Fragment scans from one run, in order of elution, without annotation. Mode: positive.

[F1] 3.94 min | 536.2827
Ion m/z: 202.0652; 203.0652; 518.2624; 233.1515; 145.0648; 141.0460; 317.2092; 127.0338; 185.0363; 204.0564; 536.2747; 281.1944; 120.0812; 351.7364; 378.1898; 105.0677; 269.0549; 173.0798; 302.1457; 128.0381; 156.0592; 519.2685
Abundance: 100; 19; 16; 10; 9; 9; 9; 9; 8; 8; 8; 8; 7; 7; 7; 7; 7; 6; 6; 6; 6; 6

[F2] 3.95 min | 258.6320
Ion m/z: 202.0650; 127.0321; 141.0493; 128.0408; 185.0343; 203.0677; 129.0453; 94.0432; 107.9659; 120.0594; 256.2609; 126.9482; 133.0678; 147.0724; 137.0621; 113.0155; 157.0478; 176.0590; 199.0547; 143.0440; 98.0038; 134.9477
Abundance: 100; 55; 51; 48; 29; 27; 23; 17; 16; 16; 16; 15; 15; 15; 15; 15; 15; 15; 15; 14; 14; 14

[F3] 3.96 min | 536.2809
Ion m/z: 202.0650; 518.2711; 519.2684; 127.0314; 500.2569; 203.0653; 520.2655; 362.1927; 95.0591; 503.1857; 204.0614; 216.1553; 130.0546; 132.0916; 368.2284; 172.1228; 218.2406; 168.0790; 354.1532; 105.0677; 349.1247; 109.0604
Abundance: 100; 70; 48; 36; 25; 24; 23; 20; 19; 18; 18; 18; 17; 17; 16; 16; 16; 16; 16; 15; 15; 15

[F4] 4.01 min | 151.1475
Ion m/z: 135.1050; 112.1132; 113.1163; 134.0975; 132.0047; 122.0982; 136.1083; 107.0818; 129.0602; 134.9501; 103.1256; 123.0015; 103.0538; 99.0607; 110.0103; 98.0940; 106.0718; 102.1004; 121.1369; 137.1157; 120.0781; 105.0657
Abundance: 100; 39; 15; 15; 12; 11; 11; 9; 8; 8; 8; 8; 7; 7; 7; 6; 6; 6; 6; 6; 6; 6

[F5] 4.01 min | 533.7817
Ion m/z: 302.1488; 303.1562; 159.0924; 254.1609; 532.2591; 130.0641; 383.7130; 384.2203; 464.2950; 489.2299; 417.7381; 502.2266; 503.2975; 201.1263; 415.8994; 256.1365; 253.0755; 369.7348; 374.6907; 432.2159; 129.0806; 379.6736
Abundance: 100; 29; 20; 12; 11; 9; 8; 8; 7; 7; 6; 6; 6; 6; 6; 6; 5; 5; 5; 5; 5; 5

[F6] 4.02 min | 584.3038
Ion m/z: 302.1491; 303.1484; 258.1587; 482.2553; 130.0666; 488.2221; 566.3530; 489.1646; 434.7287; 433.7248; 349.1546; 485.8778; 482.7690; 205.1019; 267.9397; 376.1993; 474.2444; 565.3674; 161.0936; 362.8864; 131.0689; 394.1611
Abundance: 100; 26; 22; 19; 12; 12; 11; 10; 9; 8; 8; 8; 8; 8; 8; 8; 7; 7; 7; 7; 7; 7

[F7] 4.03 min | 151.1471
Ion m/z: 135.1044; 112.1109; 134.0963; 110.0999; 120.0795; 126.0415; 123.9943; 134.9429; 128.0061; 136.1085; 128.0148; 97.9938; 87.1045; 122.0826; 146.0418; 108.0795; 137.1087; 112.1264
Abundance: 100; 17; 15; 10; 10; 9; 9; 9; 8; 7; 7; 6; 6; 6; 5; 4; 4; 3

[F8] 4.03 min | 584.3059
Ion m/z: 302.1494; 303.1536; 159.0901; 488.2318; 565.3465; 258.1573; 423.7289; 432.1757; 468.2536; 241.1269; 256.1490; 584.2980; 130.0648; 566.3454; 482.2604; 433.7294; 434.7321; 259.1635; 143.1176; 340.6828; 160.0899; 475.5750
Abundance: 100; 32; 19; 17; 12; 12; 12; 12; 11; 11; 11; 11; 10; 10; 10; 9; 9; 8; 8; 8; 8; 8

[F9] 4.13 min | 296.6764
Ion m/z: 199.0538; 155.0632; 137.0923; 146.1045; 181.0463; 141.0457; 233.1524; 129.0696; 209.9419; 264.1449; 166.0032; 219.0469; 217.1248; 121.0711; 105.0677; 183.1397; 229.0735; 157.0618; 117.0732; 186.1332; 187.1147; 131.0860
Abundance: 100; 42; 17; 17; 16; 15; 13; 12; 11; 11; 11; 11; 11; 10; 10; 10; 10; 10; 10; 10; 10; 10

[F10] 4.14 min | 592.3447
Ion m/z: 155.0643; 489.2743; 260.1019; 154.0592; 199.0543; 233.0393; 156.0741; 185.1327; 162.1007; 234.0399; 111.0438; 184.0700; 121.0667; 576.2769; 165.1274; 189.0908; 415.2946; 515.1756; 202.0898; 487.2653; 213.1055; 233.1730
Abundance: 100; 31; 25; 23; 22; 20; 14; 14; 14; 14; 14; 14; 13; 13; 13; 13; 13; 13; 12; 12; 12; 12

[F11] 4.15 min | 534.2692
Ion m/z: 202.0644; 516.2513; 127.0323; 518.2603; 315.2001; 517.2582; 290.0989; 389.1698; 128.0373; 156.0581; 416.1684; 217.0799; 141.0459; 201.1346; 315.1595; 448.7443; 105.0717; 219.1352; 278.1015; 373.6749; 120.0855; 302.1524
Abundance: 100; 52; 49; 38; 29; 21; 19; 19; 17; 17; 17; 16; 14; 12; 12; 11; 11; 11; 11; 11; 11; 11

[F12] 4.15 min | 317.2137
Ion m/z: 224.2389; 156.1743; 225.2398; 92.0542; 257.9168; 103.9446; 107.0866; 201.0866; 209.0921; 178.9543; 259.1232; 188.9168; 271.1218; 96.0805; 210.0573; 106.0778; 93.0729; 202.0841; 239.2043; 196.9176; 129.0420; 182.1150
Abundance: 100; 26; 26; 18; 17; 17; 17; 16; 16; 16; 16; 16; 15; 15; 15; 15; 15; 14; 14; 14; 14; 13

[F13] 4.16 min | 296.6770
Ion m/z: 199.0535; 155.0640; 141.0468; 201.0471; 202.0643; 131.0855; 128.0447; 139.0754; 147.0007; 215.1382; 123.0764; 156.0679; 136.0099; 191.8732; 256.9270; 186.9160; 91.0509; 111.0396; 119.0840; 135.0794; 181.0455; 214.9164
Abundance: 100; 47; 43; 30; 30; 25; 22; 21; 19; 19; 17; 17; 16; 16; 16; 16; 15; 15; 15; 15; 15; 15

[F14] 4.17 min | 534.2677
Ion m/z: 202.0648; 534.2628; 201.0525; 164.1112; 127.0314; 141.0481; 185.0389; 203.0719; 315.1916; 518.2476; 516.2445; 265.9723; 121.0677; 161.0484; 241.0764; 102.0642; 312.1341; 111.0774; 372.8099; 229.0253; 195.0788; 214.1323
Abundance: 100; 27; 17; 15; 15; 15; 13; 13; 12; 12; 12; 11; 11; 11; 10; 10; 10; 10; 10; 9; 9; 9

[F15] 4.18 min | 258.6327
Ion m/z: 127.0345; 202.0676; 156.8952; 168.0858; 199.0535; 128.0395; 197.1328; 227.0568; 201.0895; 171.0774; 123.0764; 178.9969; 157.8918; 105.0696; 109.0687; 112.0864; 107.0521; 223.1259; 93.0768; 185.0569; 191.0031; 108.0775
Abundance: 100; 82; 46; 45; 42; 39; 33; 29; 28; 27; 26; 26; 26; 25; 25; 25; 25; 25; 24; 24; 24; 24

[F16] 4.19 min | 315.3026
Ion m/z: 224.2369; 225.2416; 226.2328; 107.0475; 191.9366; 156.1731; 202.1491; 138.0025; 132.0515; 159.9641; 119.0822; 193.0548; 183.0346; 110.9725; 111.0563; 162.9176; 168.0943; 239.2781; 230.2375; 114.0417; 181.9860; 97.0289
Abundance: 100; 21; 13; 12; 12; 12; 11; 11; 11; 10; 10; 10; 9; 9; 9; 9; 9; 9; 9; 9; 9; 8

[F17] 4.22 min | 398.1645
Ion m/z: 318.2057; 204.1726; 300.1918; 205.1786; 91.0507; 182.1150; 127.0318; 278.2099; 128.0695; 319.2084; 117.0689; 175.1122; 122.0959; 187.1389; 203.7653; 183.1236; 182.0295; 197.1440; 318.0728; 71.0554; 119.0886; 311.1331
Abundance: 100; 39; 27; 23; 21; 20; 18; 17; 15; 14; 13; 13; 13; 13; 13; 12; 12; 12; 12; 12; 11; 11

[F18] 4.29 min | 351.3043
Ion m/z: 274.2517; 275.2592; 124.1111; 119.0865; 291.2774; 334.2706; 95.0873; 91.0533; 206.1957; 123.1208; 183.1588; 164.1488; 175.1177; 136.1122; 177.0667; 109.1028; 291.0451; 125.1174; 133.1103; 187.0877; 111.1095; 220.2012
Abundance: 100; 40; 20; 19; 18; 15; 9; 9; 8; 7; 6; 6; 6; 6; 6; 6; 5; 5; 5; 5; 5; 5

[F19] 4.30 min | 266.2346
Ion m/z: 112.1123; 178.1588; 257.7279; 108.0803; 164.1412; 192.1746; 110.0987; 163.1389; 143.1216; 126.1299; 165.0944; 207.1401; 173.1376; 179.0371; 120.9749; 121.1068; 202.1127; 183.0941; 185.0327; 199.0489; 225.0045; 229.0466
Abundance: 100; 83; 75; 44; 40; 33; 31; 31; 31; 30; 30; 29; 28; 28; 28; 28; 28; 27; 26; 26; 26; 26

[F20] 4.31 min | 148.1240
Ion m/z: 135.1041; 106.0056; 134.0978; 124.0139; 107.0743; 120.0796; 122.0182; 133.0838; 116.9333; 90.9767; 118.9628; 133.0999; 58.0905; 107.0105; 96.0844; 105.0350; 113.9589; 122.0959; 123.9632; 136.1084; 104.0055; 119.0540
Abundance: 100; 20; 19; 17; 7; 6; 6; 6; 6; 6; 6; 6; 5; 5; 5; 5; 5; 5; 5; 4; 4; 2

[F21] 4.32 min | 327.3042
Ion m/z: 250.2519; 267.2754; 182.1921; 154.0543; 216.9489; 275.1146; 280.9396; 123.0720; 124.1113; 197.0908; 200.1311; 268.1937; 211.0651; 95.0852; 184.9513; 157.0402; 173.1557; 154.1259; 325.2037; 152.0575; 135.0725; 186.8861
Abundance: 100; 28; 18; 17; 17; 17; 16; 16; 15; 15; 15; 15; 15; 15; 15; 14; 14; 14; 14; 13; 13; 13

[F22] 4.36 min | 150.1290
Ion m/z: 135.1036; 134.0959; 120.0796; 136.1090; 150.1270; 107.0844; 122.0977; 121.0819; 135.0169; 91.0525; 92.0542; 136.0758
Abundance: 100; 73; 41; 26; 20; 9; 9; 8; 8; 7; 5; 3

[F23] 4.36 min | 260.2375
Ion m/z: 195.1648; 164.1441; 199.0569; 137.1189; 150.1248; 138.1264; 132.1006; 120.0854; 121.0994; 256.9587; 213.1809; 145.1293; 194.9369; 242.2486; 189.0551; 229.1968; 251.7254; 95.0823; 103.1204; 141.0493; 99.0964; 203.0583
Abundance: 100; 93; 92; 66; 66; 60; 57; 55; 55; 55; 55; 53; 52; 52; 50; 50; 50; 49; 47; 47; 45; 45

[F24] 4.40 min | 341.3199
Ion m/z: 250.2530; 182.1935; 251.2491; 267.2805; 124.1155; 95.0858; 121.1063; 325.2961; 255.0933; 324.2371; 111.1153; 127.9436; 170.0640; 114.0929; 151.1393; 177.1276; 311.1756; 95.1019; 137.1321; 160.0953; 185.2088; 108.0942
Abundance: 100; 21; 21; 20; 19; 12; 11; 10; 10; 10; 9; 9; 8; 8; 8; 8; 8; 8; 7; 7; 7; 7

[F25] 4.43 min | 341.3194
Ion m/z: 250.2523; 251.2572; 267.2761; 124.1137; 133.1022; 289.0992; 182.1891; 165.1600; 172.9489; 135.1211; 249.9665; 115.8897; 149.1342; 233.1275; 207.1685; 248.9355; 281.1685; 325.2852; 327.1123; 94.0663; 95.0863; 130.0251
Abundance: 100; 29; 26; 16; 15; 14; 13; 12; 10; 9; 9; 9; 9; 9; 8; 8; 8; 8; 8; 8; 8; 8

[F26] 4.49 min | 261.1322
Ion m/z: 130.0659; 131.0679; 252.2709; 261.1296; 131.0051; 138.1337; 103.0559; 231.0871; 213.2307; 147.0974; 201.0502; 135.0842; 191.1271; 180.0664; 189.0445; 192.1712; 141.0516; 156.0170; 117.0711; 119.0953; 259.2516; 111.9770
Abundance: 100; 50; 31; 28; 22; 21; 20; 20; 19; 18; 18; 18; 18; 16; 16; 16; 15; 15; 14; 14; 14; 13

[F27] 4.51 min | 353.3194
Ion m/z: 276.2672; 124.1121; 208.2041; 252.2631; 293.2983; 336.2898; 122.1070; 135.1166; 245.1353; 133.1046; 184.0783; 107.0826; 86.1038; 230.9480; 152.1548; 162.9203; 160.9197; 264.1743; 272.1553; 281.1388; 298.0502; 109.1021
Abundance: 100; 75; 21; 18; 16; 16; 15; 15; 15; 14; 13; 13; 13; 13; 12; 12; 12; 12; 12; 12; 12; 12

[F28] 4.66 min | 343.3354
Ion m/z: 252.2692; 253.2731; 184.2064; 269.2926; 98.0962; 326.3060; 254.2714; 149.1291; 135.1147; 93.0728; 109.1018; 277.0851; 266.2772; 217.1069; 128.0311; 107.0824; 238.2201; 124.1117; 111.0835; 209.1983; 241.2213; 111.1141
Abundance: 100; 17; 10; 6; 4; 3; 2; 2; 2; 1; 1; 1; 1; 1; 1; 1; 1; 1; 1; 1; 1; 1

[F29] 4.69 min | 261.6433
Ion m/z: 244.1391; 231.1398; 107.0860; 95.0857; 175.1544; 145.1068; 132.9714; 195.1150; 154.0914; 109.1041; 153.0236; 190.0911; 211.1231; 191.0114; 259.1458; 243.7319; 143.0892; 225.1268
Abundance: 100; 87; 85; 70; 62; 58; 54; 50; 48; 47; 47; 47; 47; 46; 46; 45; 45; 45

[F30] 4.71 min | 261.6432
Ion m/z: 168.0919; 213.8041; 215.0427; 152.0655; 201.9208; 244.1274; 230.1237; 185.1361; 205.0122; 243.7233; 107.0932; 173.0961; 187.1100; 249.1908; 193.1109; 161.1374; 175.1445; 221.1321; 213.1673; 167.0285; 186.9194; 208.1041
Abundance: 100; 84; 82; 80; 75; 75; 73; 72; 72; 70; 69; 68; 68; 68; 67; 66; 65; 63; 61; 60; 60; 60

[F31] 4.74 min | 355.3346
Ion m/z: 278.2853; 279.2859; 338.3050; 210.2187; 124.1100; 240.9223; 196.2149; 192.1052; 295.7324; 220.9660; 158.1248; 155.0765; 247.2057; 176.8868; 212.2382; 295.3160; 148.1082; 169.0120; 264.2766; 149.0956; 336.8633; 191.1823
Abundance: 100; 43; 34; 22; 15; 15; 14; 13; 11; 11; 11; 11; 11; 10; 10; 10; 10; 10; 10; 10; 10; 10

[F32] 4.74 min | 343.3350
Ion m/z: 266.2857; 267.2865; 198.2229; 252.2654; 283.3160; 326.3080; 253.2659; 222.8902; 207.1325; 208.1066; 283.3524; 310.9265; 217.8737; 186.0983; 112.1098; 284.3180; 124.0035; 242.1100; 229.0920; 296.1912; 223.1220; 258.2435
Abundance: 100; 31; 11; 11; 8; 7; 6; 6; 5; 5; 5; 5; 4; 4; 4; 4; 4; 4; 4; 4; 4; 4

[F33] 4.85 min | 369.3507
Ion m/z: 278.2853; 279.2910; 295.3142; 180.9328; 281.0788; 350.2155; 280.2952; 103.1226; 274.0894; 158.0847; 200.8979; 175.1125; 237.1009; 210.2187; 362.0493; 131.0827; 303.3788; 124.9916; 202.9029; 110.1022; 239.8916; 262.1824
Abundance: 100; 22; 16; 14; 13; 13; 13; 12; 12; 12; 12; 12; 12; 11; 11; 10; 10; 10; 10; 10; 10; 10

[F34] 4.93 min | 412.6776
Ion m/z: 127.0323; 374.1604; 373.6586; 374.6604; 184.1079; 144.1051; 375.1692; 345.7083; 403.6744; 193.1186; 328.0777; 334.1549; 360.1541; 174.1260; 278.1765; 404.6786; 160.9903; 324.1030; 330.1501; 335.0316; 343.2299; 183.9567
Abundance: 100; 40; 30; 22; 21; 20; 20; 20; 20; 19; 18; 18; 17; 17; 17; 17; 16; 16; 16; 16; 16; 16

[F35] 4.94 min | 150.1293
Ion m/z: 135.1042; 134.0970; 120.0807; 136.1080; 150.1279; 121.0843; 93.0683; 116.0612; 120.0267; 136.9805; 107.0826; 122.0960; 104.9984; 106.0646; 118.0681; 108.0817; 133.0816; 107.0085; 122.0190; 121.1281
Abundance: 100; 42; 34; 17; 16; 6; 6; 6; 5; 5; 5; 5; 4; 4; 4; 4; 3; 3; 3; 2

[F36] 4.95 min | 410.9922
Ion m/z: 410.9886; 408.9916; 353.9174; 351.9186; 204.1405; 274.0034; 139.0401; 115.0322; 299.1126; 101.9476; 252.9362; 376.0912; 322.1391; 292.9833; 351.2140; 355.9122; 314.0959; 409.2698; 217.0428; 304.0305; 121.0996; 263.0335
Abundance: 100; 30; 23; 13; 11; 10; 10; 9; 8; 8; 8; 7; 7; 7; 7; 7; 7; 7; 6; 6; 6; 6

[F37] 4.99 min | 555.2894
Ion m/z: 555.2855; 162.1273; 225.1437; 224.1423; 184.0764; 408.2923; 394.1866; 394.1633; 300.9118; 405.1573; 224.0381; 235.1098; 307.1928; 490.9133; 199.1329; 235.1373; 419.2446; 232.1283; 298.8784; 304.0897; 353.0624; 404.1454
Abundance: 100; 20; 7; 7; 7; 6; 6; 5; 4; 4; 4; 4; 4; 4; 4; 4; 4; 4; 4; 4; 3; 3

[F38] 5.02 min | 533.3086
Ion m/z: 533.3043; 515.2899; 262.9269; 516.2891; 189.1456; 211.0854; 369.2411; 173.0824; 176.1171; 325.2684; 240.1225; 115.1218; 169.0453; 376.9792; 218.9615; 226.9549; 447.2659; 516.2197; 428.1970; 203.0954; 220.9420; 164.0984
Abundance: 100; 98; 68; 37; 27; 26; 25; 24; 24; 23; 23; 22; 21; 21; 21; 21; 21; 21; 20; 20; 20; 20

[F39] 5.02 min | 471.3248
Ion m/z: 333.2454; 288.0681; 363.1212; 430.2908; 265.1745; 314.2616; 374.1715; 159.1196; 197.1356; 235.8672; 243.1977; 307.1580; 373.2712; 396.2419; 454.3011; 152.0674; 199.0403; 243.1360; 258.1535; 169.1385; 257.0611; 359.1237
Abundance: 100; 90; 90; 89; 82; 80; 79; 78; 78; 78; 78; 76; 75; 75; 75; 73; 72; 72; 72; 70; 70; 68

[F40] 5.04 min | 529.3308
Ion m/z: 485.3383; 441.3455; 486.3384; 96.0792; 416.2739; 442.3514; 456.3036; 178.1592; 469.3199; 148.1200; 452.8134; 232.9239; 199.0571; 165.1453; 398.2736; 439.3464; 246.0956; 284.1664; 410.8453; 216.1806; 61.0814; 242.1807
Abundance: 100; 77; 24; 21; 20; 18; 17; 16; 14; 14; 13; 13; 13; 12; 12; 12; 12; 12; 12; 11; 11; 11

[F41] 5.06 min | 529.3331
Ion m/z: 485.3386; 441.3464; 486.3419; 416.2794; 96.0825; 424.3155; 442.3516; 334.2025; 487.3463; 410.3034; 371.2632; 402.2682; 398.3028; 443.3673; 391.2623; 458.3059; 373.2868; 466.3034; 261.2227; 210.1497; 284.0895; 214.1616
Abundance: 100; 60; 50; 32; 24; 17; 15; 14; 13; 13; 13; 12; 11; 11; 11; 11; 10; 10; 10; 9; 9; 9

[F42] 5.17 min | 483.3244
Ion m/z: 483.3224; 408.2916; 162.1257; 465.3068; 232.1292; 234.1404; 264.1776; 315.9502; 365.2278; 184.0865; 233.1305; 154.8879; 116.0697; 142.9464; 163.1158; 296.2556; 356.0716; 419.1156; 230.2467; 439.3253; 467.3350; 292.2274
Abundance: 100; 16; 11; 11; 10; 9; 9; 8; 8; 7; 7; 7; 7; 7; 7; 7; 7; 7; 6; 6; 6; 6

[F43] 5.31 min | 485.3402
Ion m/z: 485.3374; 104.1084; 162.1304; 367.2475; 410.3066; 441.3438; 278.2101; 232.1342; 429.2147; 184.0745; 442.2971; 272.2080; 411.3118; 125.0005; 256.2006; 169.9783; 252.9364; 96.0826; 158.9642; 442.3474; 220.9275; 255.1855
Abundance: 100; 14; 10; 10; 8; 7; 7; 7; 6; 6; 5; 5; 5; 4; 4; 4; 4; 4; 4; 4; 4; 4

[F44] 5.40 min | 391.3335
Ion m/z: 348.2880; 178.1594; 292.2269; 349.2943; 330.2761; 164.1439; 389.3123; 160.1077; 149.0248; 280.2149; 375.3056; 350.2972; 374.3028; 131.0870; 119.0866; 318.0301; 108.0807; 267.2234; 362.3176; 279.1299; 348.3672; 216.1728
Abundance: 100; 20; 12; 12; 12; 7; 7; 7; 7; 7; 6; 5; 5; 5; 5; 5; 5; 5; 4; 4; 4; 4

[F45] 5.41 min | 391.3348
Ion m/z: 348.2873; 330.2816; 349.2943; 178.1585; 374.2990; 350.2956; 292.2249; 389.3138; 391.3383; 164.1441; 179.1592; 297.0163; 135.0562; 147.1092; 299.0743; 212.1158; 278.2123; 349.2321; 317.1644; 95.0687; 155.0612; 336.2969
Abundance: 100; 36; 30; 24; 19; 19; 18; 18; 16; 15; 13; 11; 11; 10; 9; 9; 9; 9; 9; 9; 9; 9

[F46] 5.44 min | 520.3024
Ion m/z: 461.2275; 337.2340; 199.2049; 146.9819; 200.2084; 305.2093; 462.2350; 201.2222; 283.2259; 315.2563; 117.0538; 250.1647; 316.2656; 98.1062; 123.0566; 217.0545; 333.1073; 97.0976; 109.1124; 247.1771; 322.1961; 157.0976
Abundance: 100; 26; 23; 22; 16; 16; 15; 13; 13; 13; 13; 13; 12; 11; 11; 11; 11; 11; 11; 11; 11; 10

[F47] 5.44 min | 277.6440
Ion m/z: 211.9885; 212.9535; 211.1230; 99.9862; 166.0853; 177.0824; 259.1153; 107.9679; 145.0887; 269.0026; 214.9923; 140.9499; 107.0846; 128.9969; 184.0728; 194.9593; 202.9791; 203.0897; 208.1292; 137.1319; 221.1634; 219.1353
Abundance: 100; 96; 71; 67; 64; 61; 60; 55; 55; 55; 54; 53; 52; 52; 52; 52; 52; 49; 48; 46; 45; 42

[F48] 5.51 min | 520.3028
Ion m/z: 461.2271; 104.1068; 184.0738; 429.1966; 251.1793; 462.2378; 349.1455; 109.0625; 459.2481; 186.0816; 185.0816; 269.1914; 459.1771; 381.2026; 146.9838; 169.0996; 290.1287; 403.1447; 479.2236; 211.0130; 241.1968; 472.8234
Abundance: 100; 78; 60; 32; 31; 29; 24; 17; 17; 16; 15; 15; 15; 14; 13; 13; 13; 13; 13; 12; 12; 12

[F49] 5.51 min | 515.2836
Ion m/z: 184.0739; 139.0157; 283.2278; 195.0350; 403.2785; 213.0532; 513.2729; 185.9975; 456.1650; 138.0493; 438.2999; 274.8802; 140.0195; 184.1267; 125.0070; 367.2093; 331.2211; 146.9877; 237.0482; 137.0643; 261.1518; 477.4042
Abundance: 100; 15; 14; 12; 9; 8; 8; 7; 7; 7; 7; 6; 6; 6; 6; 6; 6; 6; 6; 6; 5; 5

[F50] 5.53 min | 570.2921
Ion m/z: 412.2463; 413.2528; 368.2512; 142.9396; 414.2587; 104.1070; 184.0647; 390.2786; 335.2246; 393.1736; 447.2743; 238.9213; 261.1872; 97.0643; 528.2808; 394.1529; 399.8868; 448.3229; 194.1155; 311.8952; 477.3218; 185.1327
Abundance: 100; 26; 21; 17; 13; 11; 11; 10; 10; 10; 10; 9; 9; 9; 9; 9; 9; 9; 8; 8; 8; 8

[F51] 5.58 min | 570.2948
Ion m/z: 412.2443; 413.2440; 142.9369; 368.2590; 414.2450; 369.2589; 350.8861; 272.0700; 378.1823; 250.1902; 411.7943; 437.1971; 253.0725; 482.9302; 430.2590; 361.1976; 447.2874; 373.2302; 421.1721; 346.7567; 354.2343; 521.0607
Abundance: 100; 25; 19; 19; 14; 13; 11; 10; 10; 10; 10; 10; 9; 9; 9; 8; 8; 8; 8; 8; 8; 8

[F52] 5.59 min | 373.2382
Ion m/z: 268.2661; 269.2627; 373.2371; 336.1468; 227.0626; 269.0905; 311.1714; 131.9885; 324.1597; 268.1674; 94.0623; 326.8781; 146.9958; 145.9841; 169.0995; 294.8834; 159.0165; 163.0115; 176.0139; 251.7787; 259.2159; 322.1592
Abundance: 100; 42; 24; 22; 21; 21; 19; 18; 18; 18; 17; 17; 17; 16; 16; 16; 16; 16; 16; 16; 16; 16

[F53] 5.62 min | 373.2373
Ion m/z: 268.2651; 269.2745; 211.2100; 159.1196; 185.0678; 220.9361; 90.9767; 212.2088; 333.1147; 159.9944; 244.8984; 258.9440; 181.0343; 192.9499; 331.1525; 337.1478; 175.0125; 351.1394; 177.9150; 218.9469; 322.1487; 334.1507
Abundance: 100; 33; 19; 17; 17; 17; 16; 16; 16; 15; 15; 15; 14; 14; 14; 14; 14; 14; 13; 13; 13; 13

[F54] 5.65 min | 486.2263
Ion m/z: 136.0618; 109.1020; 406.3007; 104.1058; 429.2422; 173.1322; 198.0840; 220.9538; 284.2034; 245.1880; 124.0454; 107.0846; 135.1234; 140.0300; 161.1368; 199.1554; 281.0751; 120.0376; 342.9681; 483.7917; 416.3458; 99.0430
Abundance: 100; 18; 16; 14; 13; 11; 10; 10; 10; 9; 9; 9; 9; 9; 9; 8; 8; 8; 8; 8; 8; 8

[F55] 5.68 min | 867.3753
Ion m/z: 453.1671; 454.1648; 455.1664; 288.9141; 491.3055; 437.2213; 443.8838; 453.4655; 493.8673; 506.1762; 768.1320; 528.8477; 453.2578; 778.0424; 456.7388; 457.1642; 732.9031; 865.4666; 456.1606; 865.3751; 499.8515; 241.0916
Abundance: 100; 17; 13; 11; 9; 8; 8; 8; 8; 8; 8; 8; 7; 7; 7; 7; 7; 7; 7; 7; 7; 7

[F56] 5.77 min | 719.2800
Ion m/z: 719.2726; 409.0210; 237.0106; 391.0174; 410.0309; 329.0569; 448.8497; 158.9664; 341.2821; 239.0135; 519.3306; 226.9458; 367.2055; 411.0389; 606.8132; 218.9970; 516.3182; 312.2596; 392.0221; 518.9860; 97.0289; 184.0769
Abundance: 100; 92; 67; 61; 32; 22; 19; 18; 18; 17; 17; 16; 16; 16; 16; 15; 15; 15; 14; 14; 14; 14

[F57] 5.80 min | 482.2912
Ion m/z: 184.0731; 332.2601; 341.2707; 125.0046; 133.0997; 135.0377; 298.1119; 253.0845; 207.2081; 283.2196; 200.1534; 298.2763; 480.3085; 262.9137; 297.3390; 429.2431; 195.1175; 263.1590; 139.0729; 182.0557; 240.2363; 221.1488
Abundance: 100; 24; 19; 17; 15; 15; 15; 15; 14; 14; 14; 14; 13; 13; 13; 13; 12; 12; 12; 12; 12; 12

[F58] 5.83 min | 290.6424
Ion m/z: 184.0740; 104.1061; 210.9694; 112.9914; 192.9580; 162.9468; 124.9986; 198.9663; 154.9427; 158.0329; 165.0304; 185.0746; 228.9787; 136.9338; 181.0290; 240.1006; 236.9909; 252.0972; 146.0132; 131.0033; 199.0291; 117.0644
Abundance: 100; 77; 59; 53; 51; 46; 35; 31; 30; 27; 26; 25; 22; 22; 22; 21; 21; 19; 17; 16; 16; 16

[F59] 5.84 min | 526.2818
Ion m/z: 168.0789; 173.0228; 155.0120; 239.2406; 235.2072; 169.0838; 309.2462; 242.1151; 508.3145; 146.9796; 217.1932; 98.9847; 109.1029; 167.9801; 150.0701; 294.2418; 184.0745; 341.2640; 95.0885; 97.1035; 137.1323; 465.1920
Abundance: 100; 24; 20; 19; 12; 12; 11; 11; 10; 9; 8; 8; 8; 8; 8; 7; 7; 7; 6; 6; 6; 6

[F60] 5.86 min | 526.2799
Ion m/z: 184.0726; 104.1068; 168.0790; 318.0771; 524.3350; 105.1112; 235.2067; 465.1971; 469.2372; 167.9813; 106.0494; 155.0125; 150.0693; 240.0908; 508.3203; 169.0863; 508.3787; 135.1261; 457.2253; 175.1706; 103.0399; 240.2372
Abundance: 100; 70; 37; 21; 18; 17; 16; 16; 15; 15; 13; 12; 11; 11; 11; 11; 10; 9; 9; 9; 9; 9

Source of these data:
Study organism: Scleractinia
Mass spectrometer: maXis
Preparation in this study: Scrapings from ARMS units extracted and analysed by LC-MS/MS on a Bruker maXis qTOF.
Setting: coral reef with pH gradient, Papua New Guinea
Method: maXis qTOF LC-MS
Material: ARMS unit scrapings
Title: Papua New Guinea pH gradient ARMS
Accession: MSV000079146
